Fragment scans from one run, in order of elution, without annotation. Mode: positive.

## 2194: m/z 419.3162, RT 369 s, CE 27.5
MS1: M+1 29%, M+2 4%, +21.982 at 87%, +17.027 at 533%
1. 57.0708:41
2. 71.0864:100
3. 85.1020:54
4. 149.0237:49
5. 164.9209:3
6. 167.0344:6
7. 191.0706:8
8. 209.0815:11

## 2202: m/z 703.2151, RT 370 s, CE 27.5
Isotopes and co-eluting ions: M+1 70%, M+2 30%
1. 66.0103:39
2. 73.0476:8
3. 90.9773:16
4. 91.0581:37
5. 97.0064:10
6. 133.1046:8
7. 158.9645:17
8. 167.0558:9
9. 223.0645:20
10. 224.0646:9
11. 225.0430:7
12. 226.9519:100
13. 285.0106:19
14. 286.0102:8
15. 299.0625:19
16. 300.0628:16
17. 355.0703:33
18. 356.0712:39
19. 359.0292:31
20. 360.0293:28
21. 416.1290:9
22. 419.0864:8

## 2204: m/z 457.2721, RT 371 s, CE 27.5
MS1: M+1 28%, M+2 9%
1. 65.9404:19
2. 65.9419:100
3. 90.9296:7
4. 97.0079:33
5. 111.0707:8
6. 145.9410:7
7. 164.9126:7
8. 381.2568:8
9. 457.2781:56

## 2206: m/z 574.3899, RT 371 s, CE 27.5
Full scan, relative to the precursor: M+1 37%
1. 65.9746:23
2. 65.9765:100
3. 90.9774:13
4. 97.0054:20
5. 97.0089:23
6. 116.1437:13
7. 128.9542:11
8. 158.9649:13
9. 164.9212:9
10. 207.0171:8
11. 216.9234:13
12. 220.7699:10
13. 226.9523:14
14. 232.9092:11
15. 385.1454:9
16. 455.2596:15
17. 473.2693:85

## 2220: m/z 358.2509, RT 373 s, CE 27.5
1. 56.8911:7
2. 91.0549:85
3. 91.0576:13
4. 97.0060:28
5. 97.0094:18
6. 115.8994:7
7. 149.0238:50
8. 159.0206:11
9. 164.9209:100
10. 209.0815:11
11. 215.0839:43
12. 222.8796:55
13. 232.9083:14
14. 275.1411:16

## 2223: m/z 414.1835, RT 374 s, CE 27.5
1. 66.0202:12
2. 66.0222:45
3. 76.0633:5
4. 82.9456:5
5. 88.1130:7
6. 90.9773:15
7. 97.0059:13
8. 97.0093:9
9. 102.1283:14
10. 128.9554:5
11. 171.0057:17
12. 172.0093:8
13. 189.0162:21
14. 190.0196:13
15. 197.2449:5
16. 301.1415:48
17. 302.1449:100
18. 317.8910:5
19. 327.0789:18
20. 369.1256:9
21. 381.6906:5
22. 403.8816:6

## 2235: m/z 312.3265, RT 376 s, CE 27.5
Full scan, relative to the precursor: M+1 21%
1. 66.8910:1
2. 74.0972:2
3. 90.9774:4
4. 91.0549:3
5. 97.0053:1
6. 97.0088:2
7. 98.9846:3
8. 107.9674:3
9. 128.9537:1
10. 149.0235:1
11. 155.0471:1
12. 158.9643:1
13. 159.0207:1
14. 159.0423:1
15. 294.8395:1
16. 312.3267:100

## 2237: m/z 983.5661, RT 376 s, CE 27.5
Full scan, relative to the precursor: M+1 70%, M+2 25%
1. 90.9772:8
2. 97.0059:6
3. 97.0088:5
4. 158.9648:3
5. 165.2123:3
6. 176.0697:3
7. 226.9523:5
8. 236.9630:3
9. 250.0115:3
10. 264.9483:3
11. 420.6716:3
12. 449.1369:3
13. 758.1472:3
14. 872.2720:4
15. 983.5582:100

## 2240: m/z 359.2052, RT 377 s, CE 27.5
1. 68.9534:4
2. 70.0892:4
3. 83.1136:4
4. 91.0549:7
5. 96.9224:11
6. 97.0083:13
7. 164.9209:100
8. 170.9032:4
9. 177.0913:4
10. 222.8796:67
11. 232.9083:26
12. 248.7821:4
13. 255.2488:4

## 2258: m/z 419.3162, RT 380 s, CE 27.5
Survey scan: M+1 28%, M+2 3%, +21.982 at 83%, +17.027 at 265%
1. 57.0708:43
2. 71.0864:100
3. 85.1019:53
4. 149.0237:50
5. 167.0342:6
6. 191.0708:7
7. 209.0812:10

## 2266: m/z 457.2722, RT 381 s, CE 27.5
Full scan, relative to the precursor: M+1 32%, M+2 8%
1. 66.0107:100
2. 66.0126:26
3. 71.0891:10
4. 84.8967:11
5. 97.0062:24
6. 97.0093:20
7. 130.8254:9
8. 135.0509:10
9. 142.0520:9
10. 144.9290:10
11. 174.9376:11
12. 245.8554:10
13. 275.9769:10
14. 384.8016:11
15. 457.2769:79

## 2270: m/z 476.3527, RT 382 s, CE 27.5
1. 57.0705:3
2. 291.1151:18
3. 347.1776:100
4. 403.2406:28
5. 407.2355:27
6. 459.3034:5
7. 463.2983:12
8. 476.3534:49

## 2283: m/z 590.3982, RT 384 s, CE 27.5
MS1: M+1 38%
1. 51.8982:6
2. 66.0096:12
3. 66.0110:75
4. 97.0076:24
5. 123.9411:7
6. 132.9803:6
7. 156.0194:6
8. 253.1539:7
9. 284.1630:6
10. 307.1097:20
11. 346.9686:7
12. 363.1725:100
13. 370.7977:9
14. 419.2347:32
15. 423.2299:12
16. 433.2160:14
17. 465.8213:7
18. 475.2986:12
19. 479.2928:14
20. 489.2772:38
21. 543.3506:7
22. 545.3401:20

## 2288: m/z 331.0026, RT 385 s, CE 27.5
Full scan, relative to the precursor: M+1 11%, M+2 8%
1. 80.9485:8
2. 97.0063:5
3. 98.9848:100
4. 116.9952:3
5. 159.0421:30
6. 174.9925:7
7. 176.9896:12
8. 204.9134:5
9. 215.0838:5

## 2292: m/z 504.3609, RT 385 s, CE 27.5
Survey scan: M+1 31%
1. 57.0707:3
2. 96.9224:7
3. 97.0067:9
4. 164.9211:9
5. 232.9084:37
6. 291.1150:15
7. 300.8958:19
8. 347.1778:100
9. 351.1725:3
10. 403.2407:34
11. 407.2353:23
12. 459.3023:5
13. 463.2991:14

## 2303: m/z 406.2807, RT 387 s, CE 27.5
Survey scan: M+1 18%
1. 57.0707:22
2. 66.0209:100
3. 66.0229:79
4. 71.0863:21
5. 96.0734:14
6. 97.0084:53
7. 144.8488:13
8. 164.9208:58
9. 185.0811:40
10. 222.8797:52
11. 242.0471:16
12. 253.0264:15
13. 269.1036:15
14. 280.8374:17
15. 281.1917:18
16. 284.0444:16
17. 299.0676:13
18. 360.3240:64

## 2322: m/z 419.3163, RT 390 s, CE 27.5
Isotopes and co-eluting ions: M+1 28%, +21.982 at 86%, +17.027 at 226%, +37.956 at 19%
1. 57.0708:41
2. 71.0864:100
3. 85.1019:53
4. 149.0237:57
5. 164.9209:3
6. 167.0341:6
7. 191.0706:9
8. 209.0811:11

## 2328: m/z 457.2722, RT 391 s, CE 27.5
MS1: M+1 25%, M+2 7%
1. 64.9947:12
2. 80.9486:14
3. 99.1309:11
4. 131.9976:11
5. 137.0303:11
6. 174.0358:12
7. 256.1759:11
8. 457.2775:100

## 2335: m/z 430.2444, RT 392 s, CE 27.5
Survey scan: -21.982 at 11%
1. 57.0620:8
2. 60.0816:10
3. 66.0196:100
4. 80.9485:24
5. 82.9456:14
6. 90.9772:77
7. 97.0073:31
8. 107.9673:8
9. 110.0570:8
10. 116.9783:8
11. 118.8967:7
12. 158.9643:59
13. 164.9207:13
14. 171.8614:9
15. 186.9908:9
16. 226.9518:43
17. 286.9760:10
18. 311.2951:41

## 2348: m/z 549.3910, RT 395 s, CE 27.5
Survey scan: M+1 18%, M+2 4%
1. 97.0070:8
2. 216.9234:3
3. 307.1112:3
4. 335.1411:4
5. 336.1448:6
6. 363.1720:10
7. 364.1763:17
8. 391.2040:46
9. 392.2072:100
10. 420.2386:5
11. 424.2339:4
12. 447.2671:20
13. 448.2703:94
14. 451.2628:3
15. 452.2637:5
16. 504.3328:35
17. 508.3281:9

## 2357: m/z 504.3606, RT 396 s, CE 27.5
1. 57.0707:7
2. 232.9085:5
3. 251.0473:7
4. 252.0506:4
5. 307.1099:17
6. 308.1133:19
7. 335.1411:10
8. 336.1447:13
9. 347.1777:13
10. 363.1726:17
11. 364.1761:33
12. 367.1675:3
13. 368.1714:4
14. 391.2039:35
15. 392.2073:100
16. 403.2400:5
17. 423.2303:4
18. 424.2336:10
19. 447.2668:3
20. 448.2702:28
21. 451.2609:3
22. 452.2652:7

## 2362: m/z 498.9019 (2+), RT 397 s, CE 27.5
1. 74.0973:10
2. 90.9773:33
3. 97.0083:4
4. 158.9644:60
5. 226.9519:100

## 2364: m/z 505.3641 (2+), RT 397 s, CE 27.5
1. 97.0074:10
2. 158.9646:9
3. 164.9207:9
4. 216.9228:11
5. 226.9518:9
6. 232.9080:26
7. 300.8958:14
8. 308.1137:11
9. 309.1158:8
10. 337.1460:9
11. 347.1779:7
12. 348.1810:15
13. 364.1763:17
14. 365.1791:22
15. 391.2036:11
16. 392.2072:68
17. 393.1701:13
18. 393.2101:100
19. 448.2701:16
20. 449.2731:59
21. 452.2652:7
22. 453.2684:10

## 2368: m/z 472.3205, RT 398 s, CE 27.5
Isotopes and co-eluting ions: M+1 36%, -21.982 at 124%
1. 57.0707:2
2. 63.0026:1
3. 80.9486:2
4. 82.9454:1
5. 88.8690:1
6. 90.9773:2
7. 97.0081:3
8. 128.8990:1
9. 148.8575:1
10. 149.8635:1
11. 166.0348:1
12. 203.0708:3
13. 218.9202:1
14. 314.1849:1
15. 343.0150:1
16. 427.3123:1
17. 472.3196:100

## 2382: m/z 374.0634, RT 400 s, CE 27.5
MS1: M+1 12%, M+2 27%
1. 88.1127:26
2. 97.0064:89
3. 98.9848:100
4. 102.1285:48
5. 125.8486:26
6. 128.8675:26
7. 159.0418:44
8. 167.8563:27
9. 174.9925:32
10. 176.9896:34
11. 298.7924:35
12. 352.7560:31

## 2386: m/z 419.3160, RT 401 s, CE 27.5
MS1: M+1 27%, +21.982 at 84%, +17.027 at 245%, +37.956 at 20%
1. 57.0708:45
2. 71.0864:100
3. 85.1019:57
4. 127.1485:3
5. 149.0237:65
6. 164.9210:4
7. 167.0343:6
8. 191.0707:10
9. 209.0813:11
10. 307.1102:4
11. 419.3136:4

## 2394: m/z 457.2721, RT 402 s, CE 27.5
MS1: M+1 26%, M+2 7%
1. 66.0104:31
2. 66.0123:100
3. 80.9485:11
4. 90.9886:10
5. 97.0060:18
6. 97.0091:22
7. 148.1861:10
8. 160.0647:11
9. 164.9212:11
10. 226.9569:11
11. 307.7426:11
12. 431.8105:13
13. 457.2782:87

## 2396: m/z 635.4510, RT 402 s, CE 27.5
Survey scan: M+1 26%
1. 57.0708:93
2. 58.0740:17
3. 65.9585:26
4. 65.9605:66
5. 67.9854:7
6. 90.9773:28
7. 97.0068:27
8. 158.9645:39
9. 218.8448:7
10. 226.9518:100
11. 233.1540:21
12. 459.3257:10
13. 460.2563:9
14. 460.3304:20
15. 480.0897:9
16. 487.3205:9
17. 488.3253:31
18. 500.3239:9
19. 516.3206:19
20. 557.1218:8
21. 572.3815:38
22. 590.3931:35

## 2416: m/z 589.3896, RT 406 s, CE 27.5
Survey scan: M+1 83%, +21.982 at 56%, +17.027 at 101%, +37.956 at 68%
1. 57.0708:100
2. 68.0162:7
3. 75.0652:7
4. 97.0054:13
5. 97.0086:15
6. 135.1078:7
7. 143.9904:7
8. 233.1539:30
9. 246.9690:6
10. 299.1652:26
11. 300.8960:8
12. 350.8290:7
13. 359.2211:7
14. 403.1919:12
15. 459.2525:7
16. 459.3256:14
17. 487.3209:33
18. 515.3171:12
19. 571.3779:13
20. 589.3907:79

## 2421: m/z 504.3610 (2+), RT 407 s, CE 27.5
1. 96.9223:8
2. 97.0080:11
3. 164.9207:9
4. 232.8971:8
5. 232.9082:55
6. 300.8959:52
7. 307.1098:6
8. 308.1132:7
9. 336.1450:6
10. 347.1775:58
11. 363.1727:13
12. 364.1760:18
13. 391.2039:33
14. 392.2074:100
15. 403.2408:34
16. 407.2352:12
17. 424.2332:7
18. 447.2664:6
19. 448.2701:37
20. 452.2658:9
21. 459.3024:10
22. 463.2994:17

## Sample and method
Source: Homo sapiens
Instrument: Thermo Q Exactive Orbitrap
Preparation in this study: 8 spheroids per sample; 3-phase extraction (hexane, ethyl acetate, ACN, aqueous) with SPLASH internal standards; reversed-phase C18 LC, Q Exactive Orbitrap, positive mode, dd-MS2.
Extract: hexane phase
Material: Adipocyte spheroids
Time: day 0
Method: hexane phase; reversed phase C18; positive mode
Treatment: adipogenic differentiation cocktail
Strain: TERT-hWA
Data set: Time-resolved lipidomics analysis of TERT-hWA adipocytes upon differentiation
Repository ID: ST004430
